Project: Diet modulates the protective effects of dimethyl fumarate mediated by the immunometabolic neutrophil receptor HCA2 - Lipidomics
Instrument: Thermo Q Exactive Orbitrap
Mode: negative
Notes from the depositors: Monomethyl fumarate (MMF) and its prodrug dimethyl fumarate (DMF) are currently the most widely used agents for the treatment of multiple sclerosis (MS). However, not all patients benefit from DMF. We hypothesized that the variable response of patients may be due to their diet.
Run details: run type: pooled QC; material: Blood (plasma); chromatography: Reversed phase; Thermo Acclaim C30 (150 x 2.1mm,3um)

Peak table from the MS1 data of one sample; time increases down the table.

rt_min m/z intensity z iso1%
21.71 796.848 1.1e5 - -
21.71 316.948 1.1e5 - -
21.71 592.886 1.1e5 - -
21.71 537.901 1.1e5 - -
21.71 673.877 1.0e5 1 25
21.71 660.873 1.0e5 - -
21.71 497.139 8.8e4 1 28
21.71 616.930 8.6e4 - -
21.71 741.865 8.5e4 - -
21.71 565.126 8.2e4 1 24
21.71 378.154 8.0e4 - -
21.71 633.114 8.0e4 - -
21.71 701.102 7.8e4 - -
21.71 752.905 7.5e4 - -
21.71 784.830 7.3e4 - -
21.71 809.852 7.2e4 - -
21.71 684.918 7.1e4 - -
21.71 524.898 6.8e4 - -
21.71 837.077 6.7e4 - -
21.71 698.874 6.7e4 - -
21.71 704.817 6.7e4 - -
21.71 632.925 6.6e4 - -
21.71 568.841 6.6e4 - -
21.71 630.887 6.5e4 - -
21.71 766.862 6.4e4 - -
21.71 769.089 6.4e4 - -
21.71 820.893 6.1e4 - -
21.71 636.830 5.8e4 - -
21.71 311.202 5.7e4 - -
21.71 905.065 5.6e4 - -
21.71 834.850 5.6e4 - -
21.71 888.882 5.4e4 - -
21.71 700.913 5.3e4 - -
21.71 442.894 5.3e4 - -
21.71 564.937 5.2e4 - -
21.71 619.905 4.8e4 - -
21.71 638.826 4.8e4 - -
21.71 548.942 4.7e4 - -
21.71 755.880 4.7e4 - -
21.71 687.892 4.7e4 - -
21.71 772.805 4.5e4 - -
21.71 852.817 4.4e4 - -
21.71 500.853 4.3e4 - -
21.71 730.858 4.0e4 - -
21.71 496.950 4.0e4 - -
21.71 712.890 4.0e4 - -
21.71 1122.769 3.9e4 - -
21.71 690.884 3.8e4 - -
21.71 706.814 3.7e4 - -
21.71 798.847 3.6e4 - -
21.71 594.882 3.5e4 - -
21.71 840.793 3.5e4 - -
21.71 662.870 3.5e4 - -
21.71 570.838 3.4e4 - -
21.71 848.866 3.3e4 - -
21.71 398.951 3.2e4 - -
21.71 551.917 3.2e4 - -
21.71 1200.788 3.2e4 - -
21.71 774.802 3.2e4 - -
21.71 780.877 3.1e4 - -
21.71 758.871 3.1e4 - -
21.71 374.907 2.8e4 - -
21.71 469.913 2.8e4 - -
21.71 644.903 2.7e4 - -
21.77 928.837 2.6e5 1 20
21.77 874.866 2.1e5 1 16
21.77 942.853 1.7e5 - -
21.77 996.825 1.6e5 - -
21.77 918.809 1.3e5 - -
21.77 1010.840 1.2e5 - -
21.77 986.796 1.0e5 - -
21.77 864.836 1.0e5 - -
21.77 1064.813 9.2e4 - -
21.77 932.825 7.6e4 - -
21.77 1000.810 7.0e4 - -
21.77 1078.829 6.8e4 - -
21.77 1054.783 6.7e4 - -
21.77 956.870 6.2e4 - -
21.77 1132.801 6.1e4 - -
21.77 676.397 5.6e4 1 52
21.77 704.429 5.3e4 1 37
21.77 1146.815 5.3e4 - -
21.77 788.522 5.1e4 1 53
21.77 945.827 5.1e4 1 54
21.77 902.838 4.9e4 - -
21.77 877.839 4.6e4 1 72
21.77 1068.799 4.6e4 - -
21.77 920.805 4.5e4 - -
21.77 732.460 4.5e4 1 40
21.77 918.892 4.1e4 - -
21.77 760.491 3.9e4 1 54
21.77 988.790 3.9e4 - -
21.77 908.781 3.8e4 - -
21.77 1024.859 3.6e4 - -
21.77 891.858 3.6e4 - -
21.77 959.844 3.6e4 - -
21.77 1136.788 3.5e4 - -
21.77 916.852 3.4e4 - -
21.77 1013.814 3.4e4 1 94
21.77 658.395 3.4e4 2 124
21.77 1190.759 3.3e4 - -
21.77 648.366 3.3e4 - -
21.77 1214.802 3.2e4 - -
21.77 894.846 3.0e4 - -
21.77 866.836 3.0e4 - -
21.77 694.400 2.9e4 - -
21.77 904.878 2.9e4 - -
21.77 560.904 2.9e4 - -
21.77 1092.843 2.8e4 - -
21.97 705.714 3.5e4 - -
22.02 821.500 3.3e4 1 56
22.06 578.870 3.3e5 1 9
22.06 646.858 3.1e5 1 9
22.06 714.846 2.9e5 1 12
22.06 782.834 2.4e5 1 14
22.06 510.882 2.1e5 - -
22.06 605.889 1.4e5 1 15
22.06 728.861 1.4e5 - -
22.06 673.877 1.2e5 1 21
22.06 796.849 1.2e5 - -
22.06 660.874 1.1e5 - -
22.06 537.902 1.1e5 - -
22.06 741.865 1.1e5 1 31
22.06 592.886 1.0e5 - -
22.06 565.127 9.8e4 - -
22.06 905.066 8.1e4 - -
22.06 837.078 8.0e4 1 40
22.06 636.830 7.8e4 - -
22.06 633.115 7.8e4 1 33
22.06 704.818 7.6e4 - -
22.06 512.879 7.1e4 - -
22.06 524.898 6.3e4 - -
22.06 442.895 5.8e4 - -
22.06 772.807 5.7e4 - -
22.06 630.887 5.6e4 - -
22.06 663.850 5.4e4 - -
22.06 568.842 5.4e4 - -
22.06 700.913 5.4e4 1 29
22.06 632.926 5.3e4 - -
22.06 564.938 4.8e4 - -
22.06 706.815 4.7e4 - -
22.06 730.859 4.6e4 - -
22.06 551.918 4.5e4 - -
22.06 500.854 4.4e4 - -
22.06 595.861 4.4e4 - -
22.06 662.871 4.2e4 - -
22.06 570.839 3.9e4 - -
22.06 774.804 3.9e4 - -
22.06 469.914 3.8e4 - -
22.06 712.891 3.6e4 - -
22.06 594.883 3.4e4 - -
22.06 398.951 3.4e4 - -
22.06 527.873 3.4e4 - -
22.06 842.792 3.2e4 - -
22.06 824.822 3.2e4 - -
22.06 374.907 3.1e4 - -
22.06 895.038 3.1e4 - -
22.06 496.950 3.0e4 - -
22.06 963.026 2.8e4 - -
22.06 644.903 2.7e4 - -
22.11 850.821 1.8e5 - -
22.11 918.809 1.4e5 - -
22.11 864.837 1.1e5 - -
22.11 986.795 1.1e5 - -
22.11 932.825 9.5e4 - -
22.11 1000.812 7.9e4 - -
22.11 809.852 7.1e4 1 51
22.11 877.840 6.3e4 1 54
22.11 834.849 6.1e4 - -
22.11 973.054 5.6e4 - -
22.11 852.818 5.4e4 - -
22.11 840.794 4.8e4 - -
22.11 902.839 4.4e4 - -
22.11 891.858 4.2e4 - -
22.11 731.836 4.1e4 - -
22.11 1056.780 4.0e4 - -
22.11 798.847 3.8e4 - -
22.11 908.782 3.7e4 - -
22.11 970.828 3.6e4 - -
22.11 916.855 3.6e4 - -
22.11 866.836 3.6e4 - -
22.11 836.889 3.4e4 1 43
22.11 904.878 3.3e4 1 40
22.11 1014.827 3.2e4 - -
22.11 799.825 3.2e4 - -
22.11 1044.753 2.9e4 - -
22.11 867.812 2.7e4 - -
22.24 816.556 5.1e4 1 56
22.24 826.584 3.7e4 - -
22.24 806.527 3.3e4 - -
22.34 780.879 4.0e4 - -
22.40 766.861 5.6e4 - -
22.54 844.587 3.3e4 1 72
22.54 1295.088 3.0e4 - -
22.54 854.616 2.7e4 - -
22.64 1333.146 3.1e4 1 91
22.78 1039.822 2.7e4 - -
22.84 1361.176 3.8e4 1 78
22.86 732.461 5.8e4 - -
22.86 872.619 3.2e4 - -
